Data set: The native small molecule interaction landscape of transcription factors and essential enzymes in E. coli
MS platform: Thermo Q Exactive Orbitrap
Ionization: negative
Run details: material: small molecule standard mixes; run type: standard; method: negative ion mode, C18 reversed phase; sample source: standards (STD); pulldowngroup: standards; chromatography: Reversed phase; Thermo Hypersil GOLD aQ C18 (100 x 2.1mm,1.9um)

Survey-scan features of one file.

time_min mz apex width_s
5.04 445.070 2.2e6 6
5.04 301.133 1.1e6 6
5.04 417.075 8.2e5 6
5.04 299.134 7.6e5 6
5.04 429.092 6.7e5 6
5.04 575.027 6.2e5 6
5.04 287.117 3.2e5 6
5.04 547.032 3.0e5 6
5.04 559.050 2.9e5 6
5.04 455.268 2.2e5 4
5.04 415.113 1.8e5 6
5.04 401.097 1.6e5 6
5.04 531.055 1.6e5 6
5.04 704.985 1.6e5 6
5.04 383.099 1.5e5 5
5.04 389.080 1.5e5 6
5.04 676.991 1.4e5 6
5.04 403.095 1.2e5 6
5.04 661.014 1.2e5 6
5.08 588.827 1.8e5 106
5.12 285.207 1.3e5 10
5.14 391.285 1.0e6 9
5.14 311.259 3.2e5 8
5.14 339.232 1.3e5 5
5.14 283.227 1.3e5 16
5.15 423.872 1.2e5 141
5.17 367.285 2.6e5 7
5.19 593.160 2.1e5 15
5.19 313.274 1.2e5 7
5.25 422.871 4.8e5 139
5.27 568.805 5.4e5 120
5.28 636.781 4.1e5 120
5.28 219.175 3.7e5 8
5.28 554.826 1.7e5 113
5.28 648.799 1.3e5 69
5.33 295.227 1.4e5 23
5.36 199.169 3.7e7 7
5.36 329.128 5.6e6 7
5.36 459.085 2.8e6 7
5.36 315.148 9.9e5 6
5.36 313.150 8.6e5 7
5.36 443.108 8.3e5 7
5.36 589.043 8.0e5 7
5.36 431.090 7.8e5 7
5.36 573.065 4.0e5 7
5.36 301.133 2.6e5 7
5.36 483.299 2.4e5 5
5.36 719.001 2.2e5 7
5.36 397.115 1.9e5 7
5.36 429.128 1.7e5 7
5.36 613.257 1.7e5 4
5.36 691.006 1.6e5 7
5.36 415.113 1.5e5 6
5.36 267.157 1.4e5 6
5.36 333.121 1.3e5 6
5.36 703.023 1.2e5 7
5.36 657.031 1.2e5 6
5.36 675.029 1.2e5 7
5.36 427.130 1.2e5 6
5.38 561.048 3.0e5 7
5.38 527.072 1.5e5 7
5.38 545.070 1.3e5 7
5.39 620.783 2.6e5 102
5.41 297.243 8.5e5 25
5.41 223.028 2.7e5 4
5.41 239.059 1.2e5 5
5.42 419.243 6.7e5 6
5.45 299.259 6.4e5 9
5.45 425.327 1.9e5 13
5.45 245.190 1.7e5 5
5.50 521.858 1.9e5 111
5.50 407.880 1.9e5 123
5.52 410.869 1.7e5 100
5.53 339.290 1.4e6 8
5.53 536.834 1.3e6 119
5.53 438.848 1.1e6 123
5.53 338.918 5.2e5 151
5.53 796.750 1.7e5 48
5.53 780.771 1.2e5 59
5.55 406.876 2.6e6 138
5.55 552.828 3.3e5 122
5.57 340.916 2.4e5 241
5.57 225.185 1.4e5 12
5.57 341.305 1.3e5 7
5.58 407.139 1.3e5 9
5.63 439.852 1.2e5 118
5.65 413.327 1.4e5 11
5.65 652.813 1.3e5 110
5.68 213.185 1.8e6 7
5.68 343.143 2.1e5 7
5.68 473.101 1.4e5 7
5.69 548.851 1.3e6 112
5.69 354.896 5.0e5 146
5.69 532.874 3.2e5 124
5.69 484.853 2.5e5 103
5.71 299.201 8.0e5 6
5.73 455.833 3.1e5 87
5.73 409.331 2.2e5 10
5.74 241.217 1.1e6 9
5.74 666.794 4.2e5 94
5.74 650.815 3.4e5 107
5.74 353.306 3.3e5 9
5.74 522.853 2.4e5 109
5.76 447.844 2.4e5 88
5.76 540.827 1.4e5 111
5.82 652.758 3.2e5 108
5.82 681.295 1.3e5 6
5.82 569.807 1.2e5 62
5.82 695.790 1.2e5 70
5.84 678.809 4.1e5 94
5.84 422.886 2.5e5 128
5.84 734.778 1.4e5 74
5.84 223.028 1.4e5 5
5.84 536.816 1.2e5 157
5.85 638.775 1.4e5 122
5.87 394.102 1.2e5 9
5.89 408.873 3.6e5 133
5.89 668.789 1.6e5 68
5.89 537.837 1.4e5 104
5.90 565.832 3.0e5 84
5.90 239.201 1.2e5 12
5.93 367.321 1.3e5 13
5.95 845.225 1.2e5 6
5.96 455.352 3.2e7 5
5.96 585.310 1.1e6 5
5.96 715.268 5.5e5 5
5.96 699.290 2.1e5 5
5.96 467.373 1.8e5 16
5.96 569.332 1.8e5 5
5.96 571.330 1.3e5 5
5.96 343.179 1.2e5 7
5.98 227.201 9.9e6 7
5.98 357.159 1.0e6 7
5.98 487.116 5.3e5 7
5.98 471.139 1.6e5 7
5.98 617.074 1.5e5 9
5.98 341.181 1.4e5 7
5.99 277.217 3.1e5 7
6.01 474.864 3.9e5 158
6.01 808.768 3.0e5 68
6.01 448.887 2.3e5 114
6.01 302.952 1.4e5 127
6.01 533.875 1.3e5 108
6.03 490.857 1.7e5 114
6.04 489.827 1.3e5 61
6.04 954.702 1.3e5 68
6.06 436.875 1.2e5 121
6.09 381.337 1.3e6 9
6.09 453.866 1.8e5 109
6.10 438.864 5.7e5 107
6.10 520.813 1.6e5 68
6.12 564.829 2.5e6 106
6.12 694.787 8.2e5 80
6.12 824.745 4.4e5 90
6.12 506.835 2.8e5 102
6.14 253.217 1.0e6 9
6.14 455.373 1.6e5 14
6.15 604.823 2.3e5 72
6.15 301.217 1.8e5 8
6.17 434.871 8.9e6 112
6.17 512.823 1.8e5 65
6.21 451.379 2.3e5 10
6.23 376.878 1.4e5 166
6.25 568.822 1.6e5 87
6.26 241.217 4.7e6 8
6.26 371.175 4.3e5 7
6.26 501.133 2.7e5 12
6.26 530.841 1.7e5 109
6.26 583.823 1.4e5 98
6.28 395.352 3.4e5 10
6.29 279.232 8.8e5 8
6.31 305.926 2.7e5 125
6.32 549.853 3.0e5 108
6.34 318.929 5.1e5 134
6.34 762.774 2.9e5 92
6.34 780.751 1.7e5 75
6.34 397.331 1.2e5 11
6.37 498.869 3.2e5 126
6.39 538.829 2.0e5 119
6.39 614.793 1.6e5 117
6.40 582.821 8.7e5 121
6.40 680.809 2.4e5 97
6.42 267.233 3.4e5 10
6.42 509.420 2.0e5 14
6.42 424.842 2.0e5 101
6.44 892.732 1.6e5 77
6.50 283.898 2.0e5 78
6.50 341.269 2.0e5 9
6.51 499.170 1.5e6 8
6.51 389.183 3.1e5 9
6.51 519.141 2.4e5 8
6.51 759.085 2.0e5 8
6.51 731.089 1.8e5 7
6.51 375.161 1.7e5 9
6.51 747.069 1.7e5 7
6.51 437.200 1.7e5 9
6.51 843.050 1.4e5 9
6.51 425.183 1.3e5 7
6.51 505.119 1.3e5 8
6.53 255.232 1.4e8 7
6.53 385.190 1.1e7 7
6.53 515.147 5.1e6 8
6.53 369.212 1.7e6 7
6.53 645.106 1.4e6 8
6.53 453.177 8.8e5 8
6.53 323.220 8.7e5 7
6.53 487.153 7.2e5 7
6.53 629.128 7.1e5 7
6.53 595.424 6.9e5 6
6.53 583.135 5.7e5 8
6.53 725.382 4.8e5 6
6.53 713.093 4.0e5 8
6.53 270.110 3.9e5 7
6.53 775.063 3.9e5 8
6.53 617.110 3.1e5 6
6.53 483.193 2.5e5 7
6.53 423.233 2.1e5 8
6.53 709.104 2.1e5 7
6.53 567.157 1.9e5 7
6.53 663.098 1.7e5 7
6.53 905.021 1.7e5 7
6.53 469.213 1.6e5 6
6.53 855.339 1.5e5 5
6.53 697.116 1.5e5 7
6.53 615.149 1.4e5 8
6.53 585.527 1.3e5 8
6.53 613.150 1.2e5 7
6.53 861.036 1.2e5 7
6.53 579.446 1.2e5 4
6.55 793.056 1.5e5 8
6.55 563.168 1.4e5 7
6.55 285.895 1.2e5 82
6.56 423.384 1.4e6 11
6.56 297.279 5.3e5 14
6.58 497.420 1.7e5 12
6.58 385.313 1.3e5 56
6.62 281.248 1.0e7 8
6.62 541.163 3.1e5 8
6.62 567.845 1.2e5 152
6.64 411.206 6.8e5 8
6.64 403.306 2.8e5 6
6.67 421.280 2.1e5 49
6.69 493.425 2.0e5 12
6.69 453.270 1.6e5 64
6.69 407.265 1.3e5 68
6.69 415.321 1.3e5 10
6.70 459.326 5.7e5 7
6.70 437.887 1.3e5 180
6.70 439.415 1.2e5 12
6.75 437.399 3.0e5 12
6.76 399.206 2.1e5 15
6.78 269.248 3.0e6 13
6.81 467.286 3.5e5 44
6.81 551.467 2.0e5 17
6.89 325.311 5.4e5 14
6.89 796.731 1.1e5 72
6.94 295.263 2.1e5 10
6.94 330.292 1.4e5 48
6.94 427.233 1.3e5 90
6.99 329.288 6.6e5 49
7.00 465.430 1.3e6 12
7.00 375.293 1.0e6 58
7.00 369.300 2.4e5 19
7.00 283.142 2.0e5 6
7.00 595.188 1.3e5 9
7.00 704.575 1.2e5 14
7.02 543.179 2.6e6 9
7.02 673.137 5.4e5 8
7.02 515.184 4.0e5 9
7.02 741.124 2.8e5 10
7.02 451.266 2.5e5 8
7.02 481.301 2.4e5 37
7.02 539.467 1.7e5 14
7.02 385.226 1.4e5 9
7.02 781.445 1.4e5 5
7.02 497.245 1.3e5 8
7.02 547.172 1.3e5 8
7.02 453.214 1.2e5 9
7.03 283.264 1.3e8 9
7.03 413.221 6.4e6 9
7.03 397.244 1.2e6 9
7.03 351.251 1.0e6 9
7.03 527.201 9.1e5 9
7.03 481.208 8.2e5 9
7.03 201.889 5.7e5 9
7.03 611.166 4.1e5 9
7.03 657.159 3.4e5 9
7.03 689.556 2.4e5 9
7.03 651.487 2.3e5 7
7.03 535.472 2.2e5 12
7.03 513.222 1.7e5 9
7.03 417.214 1.7e5 11
7.03 613.558 1.7e5 8
7.03 803.095 1.6e5 7
7.03 511.224 1.5e5 10
7.03 679.154 1.4e5 8
7.05 339.326 5.8e5 14
7.05 452.293 3.6e5 58
7.05 703.572 2.6e5 12
7.05 465.232 2.4e5 13
7.05 399.329 1.5e5 52
7.07 417.321 1.7e5 62
7.07 481.462 1.3e5 12
7.10 451.291 1.1e6 63
7.10 309.279 1.6e5 13
7.11 383.316 1.8e5 22
7.11 505.332 1.5e5 7
7.11 301.035 1.1e5 225
7.13 405.285 1.2e5 53
7.16 479.446 2.9e5 12
7.19 593.514 1.8e5 19
7.22 343.303 6.7e5 42
7.26 297.279 6.6e5 14
7.26 419.301 4.2e5 41
7.27 344.307 1.4e5 38
7.30 465.306 2.3e6 38
7.34 455.278 1.8e5 32
7.34 581.514 1.3e5 18
7.35 467.304 1.6e5 32
7.40 507.477 9.4e5 14
7.40 367.358 5.9e5 15
7.45 397.332 2.7e5 19
7.45 577.519 1.4e5 15
7.46 328.312 7.4e5 72
7.50 311.295 1.9e6 12
7.54 381.373 4.5e5 21
7.54 337.311 1.5e5 11
7.58 521.493 2.2e5 17
7.58 635.561 1.3e5 26
7.63 627.559 1.2e5 17
7.64 637.589 3.2e5 16
7.69 638.592 1.4e5 17
7.72 327.308 3.5e6 72
7.75 395.389 1.2e5 27
7.85 549.524 6.1e5 18
7.87 704.299 1.2e5 5
7.87 312.290 1.2e5 5
7.95 409.405 3.8e5 21
7.95 425.363 1.7e5 27
8.03 442.904 1.3e5 108
8.06 339.326 5.5e5 18
8.13 563.540 1.3e5 22
8.14 423.420 3.5e5 29
8.32 751.568 1.4e5 93
8.33 353.342 2.8e6 16
8.45 591.571 3.3e5 27
8.58 248.960 1.2e5 130
8.59 451.451 2.4e5 32
8.69 367.357 6.2e5 26
8.70 827.588 2.5e5 7
8.70 571.497 1.3e5 7
8.72 581.526 4.8e5 8
8.72 817.560 1.3e5 5
8.87 465.467 2.0e5 38
8.90 831.575 2.6e5 7
8.91 841.605 5.3e5 7
9.06 381.373 2.7e5 36
9.06 633.618 2.0e5 37
9.50 609.557 7.5e5 10
9.50 599.528 1.6e5 8
9.55 493.498 1.3e5 46
9.75 632.871 1.3e5 73
9.92 632.871 1.1e5 5
